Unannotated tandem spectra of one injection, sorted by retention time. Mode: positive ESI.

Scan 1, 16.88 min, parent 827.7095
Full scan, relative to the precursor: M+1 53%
<peaks>
> 191.1633 73
> 432.8467 80
> 551.6766 90
> 639.3671 93
> 657.4481 87
> 827.7023 100
</peaks>

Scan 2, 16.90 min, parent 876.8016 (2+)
<peaks>
> 67.0542 19
> 69.0698 27
> 71.0856 14
> 71.9266 10
> 81.0698 38
> 83.0853 28
> 88.8805 12
> 95.0854 50
> 97.1007 15
> 109.1013 29
> 121.1010 19
> 123.1168 16
> 133.1803 14
> 165.1635 13
> 169.1380 16
> 184.0737 31
> 197.9709 13
> 232.0639 14
> 273.1659 13
> 354.9904 16
> 577.5160 100
> 603.5299 40
> 623.1620 14
> 902.1131 19
</peaks>

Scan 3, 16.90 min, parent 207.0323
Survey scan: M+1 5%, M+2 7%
<peaks>
> 60.0555 100
> 133.1012 70
> 189.1642 51
> 207.0330 95
</peaks>

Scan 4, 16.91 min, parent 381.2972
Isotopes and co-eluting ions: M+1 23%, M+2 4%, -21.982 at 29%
<peaks>
> 65.0760 16
> 107.9714 28
> 172.8984 25
> 206.7779 25
> 234.7920 22
> 248.8640 20
> 279.0313 23
> 290.8181 25
> 381.2942 100
</peaks>

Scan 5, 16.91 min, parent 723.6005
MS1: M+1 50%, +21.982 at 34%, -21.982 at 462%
<peaks>
> 105.9858 9
> 222.9055 10
> 340.1195 11
> 380.4667 13
> 604.4605 12
> 638.0601 11
> 723.6005 100
</peaks>

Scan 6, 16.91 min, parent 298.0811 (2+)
<peaks>
> 282.0505 10
> 284.0305 20
> 300.0616 100
</peaks>

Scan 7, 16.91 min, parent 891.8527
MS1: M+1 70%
<peaks>
> 62.0189 35
> 81.0702 49
> 97.1008 52
> 100.0813 40
> 102.9393 44
> 111.1164 46
> 169.1571 52
> 184.8259 46
> 590.5649 58
> 592.5651 100
> 645.8470 58
> 751.6444 57
</peaks>

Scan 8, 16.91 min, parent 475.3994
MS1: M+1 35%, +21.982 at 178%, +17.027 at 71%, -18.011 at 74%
<peaks>
> 95.0303 26
> 108.9601 21
> 120.0790 23
> 134.1381 22
> 171.0137 100
> 272.8612 28
> 357.1442 28
</peaks>

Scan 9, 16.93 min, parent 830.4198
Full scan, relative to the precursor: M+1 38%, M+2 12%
<peaks>
> 103.9274 84
> 160.1902 78
> 221.2344 89
> 366.4109 91
> 558.1456 95
> 647.6747 100
</peaks>

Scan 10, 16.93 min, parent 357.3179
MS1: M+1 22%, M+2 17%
<peaks>
> 61.0106 6
> 75.0259 5
> 77.0053 16
> 79.0211 4
> 93.0366 5
> 95.0157 100
> 105.0364 6
> 117.0727 7
> 209.0777 5
</peaks>

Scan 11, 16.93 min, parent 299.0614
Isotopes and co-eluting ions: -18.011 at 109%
<peaks>
> 73.0466 11
> 91.0571 11
> 135.0032 7
> 146.0421 6
> 162.1934 5
> 196.9253 6
> 209.0774 8
> 225.0414 6
> 227.0408 9
> 241.1631 6
> 267.0170 6
> 268.9965 15
> 283.0482 43
> 285.0279 100
> 299.0619 19
</peaks>

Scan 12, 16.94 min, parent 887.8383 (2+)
<peaks>
> 66.4905 17
> 69.0697 26
> 69.7037 16
> 74.7989 18
> 80.0841 18
> 91.9915 37
> 93.6219 19
> 95.0855 21
> 109.1010 27
> 168.7808 22
> 203.1496 22
> 275.4405 19
> 280.7081 21
> 282.5986 24
> 354.9415 19
> 467.7007 21
> 588.5601 100
> 606.5402 38
> 659.9951 26
> 715.6385 26
</peaks>

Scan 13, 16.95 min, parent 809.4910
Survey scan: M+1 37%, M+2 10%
<peaks>
> 57.0699 100
> 67.0538 32
> 69.0698 70
> 71.0855 79
> 81.0699 98
> 83.0855 66
> 85.1011 65
> 95.0855 100
> 97.1009 61
> 109.1010 89
> 111.1163 32
> 123.1168 50
> 157.0290 34
> 306.9014 36
> 329.2867 35
> 340.0031 69
> 562.1193 39
> 564.6382 37
> 601.6412 43
</peaks>

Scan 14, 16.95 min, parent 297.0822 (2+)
<peaks>
> 281.0502 11
> 283.0299 20
> 299.0611 100
</peaks>

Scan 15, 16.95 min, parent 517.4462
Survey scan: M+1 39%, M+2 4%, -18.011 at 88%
<peaks>
> 111.1378 72
> 142.0667 67
> 171.0136 100
> 407.2678 73
</peaks>

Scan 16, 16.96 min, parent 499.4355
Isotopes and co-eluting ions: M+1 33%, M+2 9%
<peaks>
> 153.0032 19
> 155.0188 23
> 171.0137 100
> 223.1176 5
> 239.1125 15
> 391.3046 14
> 475.3990 10
</peaks>

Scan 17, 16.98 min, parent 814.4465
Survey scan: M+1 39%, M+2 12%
<peaks>
> 57.0041 59
> 87.9703 84
> 99.0537 79
> 184.0735 100
</peaks>

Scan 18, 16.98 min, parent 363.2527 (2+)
<peaks>
> 57.0700 91
> 149.0232 100
</peaks>

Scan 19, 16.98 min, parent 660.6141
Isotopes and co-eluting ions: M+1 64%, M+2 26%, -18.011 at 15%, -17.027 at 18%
<peaks>
> 91.9918 5
> 153.0038 17
> 155.0186 19
> 171.0138 100
> 391.3047 33
> 564.1415 4
> 643.5861 21
</peaks>

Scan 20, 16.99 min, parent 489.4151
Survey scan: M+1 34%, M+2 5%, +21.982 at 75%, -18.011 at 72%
<peaks>
> 54.0149 47
> 83.0580 55
> 89.1003 57
> 371.1593 100
> 397.8597 69
</peaks>

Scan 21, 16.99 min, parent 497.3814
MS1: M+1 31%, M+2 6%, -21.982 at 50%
<peaks>
> 61.9860 21
> 89.8840 23
> 102.8661 24
> 130.1360 24
> 249.8795 26
> 251.9342 28
> 272.0889 29
> 497.3792 100
</peaks>

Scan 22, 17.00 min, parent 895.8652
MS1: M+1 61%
<peaks>
> 86.0593 57
> 171.1952 73
> 245.7269 76
> 302.9568 60
> 305.7384 74
> 464.5159 66
> 582.9263 67
> 649.8020 100
</peaks>

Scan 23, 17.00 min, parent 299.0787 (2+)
<peaks>
> 283.0475 7
> 285.0274 20
> 301.0588 100
</peaks>

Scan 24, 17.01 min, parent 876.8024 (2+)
<peaks>
> 61.2721 6
> 63.0037 6
> 67.0542 14
> 69.0696 17
> 71.0856 14
> 79.8506 7
> 81.0697 24
> 83.0854 26
> 85.1009 8
> 95.0854 30
> 97.1014 10
> 97.5616 6
> 99.0804 8
> 109.1010 15
> 121.1007 15
> 123.1166 7
> 125.9064 7
> 149.3339 8
> 151.1484 9
> 184.0729 9
> 396.2651 8
> 463.0369 8
> 577.5181 100
> 603.5367 49
> 780.1669 8
</peaks>

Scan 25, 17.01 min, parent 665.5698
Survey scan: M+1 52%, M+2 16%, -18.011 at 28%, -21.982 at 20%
<peaks>
> 68.8788 21
> 100.1119 93
> 113.1371 21
> 199.1916 24
> 250.8822 26
> 364.3548 34
> 366.3694 39
> 381.3827 100
> 383.3982 92
> 627.7487 26
> 647.6422 62
> 665.5615 46
</peaks>

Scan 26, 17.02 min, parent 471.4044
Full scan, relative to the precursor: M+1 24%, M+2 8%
<peaks>
> 61.9271 5
> 68.9255 5
> 151.0239 21
> 153.0393 49
> 167.0186 48
> 169.0343 72
> 171.0129 11
> 185.0294 100
> 229.9574 5
> 237.1335 42
> 253.1295 5
> 349.0982 6
> 405.3214 21
</peaks>

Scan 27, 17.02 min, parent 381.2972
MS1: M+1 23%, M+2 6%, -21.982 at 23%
<peaks>
> 235.2421 23
> 281.6869 26
> 294.9641 31
> 381.2950 100
</peaks>

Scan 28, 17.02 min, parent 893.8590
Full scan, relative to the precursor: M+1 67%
<peaks>
> 81.0699 88
> 83.0858 70
> 95.0855 79
> 109.9019 71
> 116.0551 67
> 135.1172 75
> 240.0958 72
> 431.5022 75
> 483.3268 100
> 594.5739 100
> 881.1742 75
</peaks>

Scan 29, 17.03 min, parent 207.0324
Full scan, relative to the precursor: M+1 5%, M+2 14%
<peaks>
> 60.0556 100
> 75.9780 29
> 91.9913 66
> 109.1011 33
> 173.0552 33
> 192.1926 28
> 207.0314 71
</peaks>

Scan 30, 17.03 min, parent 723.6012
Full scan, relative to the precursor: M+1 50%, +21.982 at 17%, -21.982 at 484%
<peaks>
> 255.8437 10
> 421.1721 13
> 462.3833 13
> 676.0190 11
> 698.3061 14
> 723.5986 100
</peaks>

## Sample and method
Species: Homo sapiens
Mass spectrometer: Thermo Q Exactive Orbitrap
Time: 24 hours
Treatment: 13C3 serine tracer
Strain: A549
Genotype: wild type
Method: reversed phase C18, positive mode
Material: lung cancer cells
Study: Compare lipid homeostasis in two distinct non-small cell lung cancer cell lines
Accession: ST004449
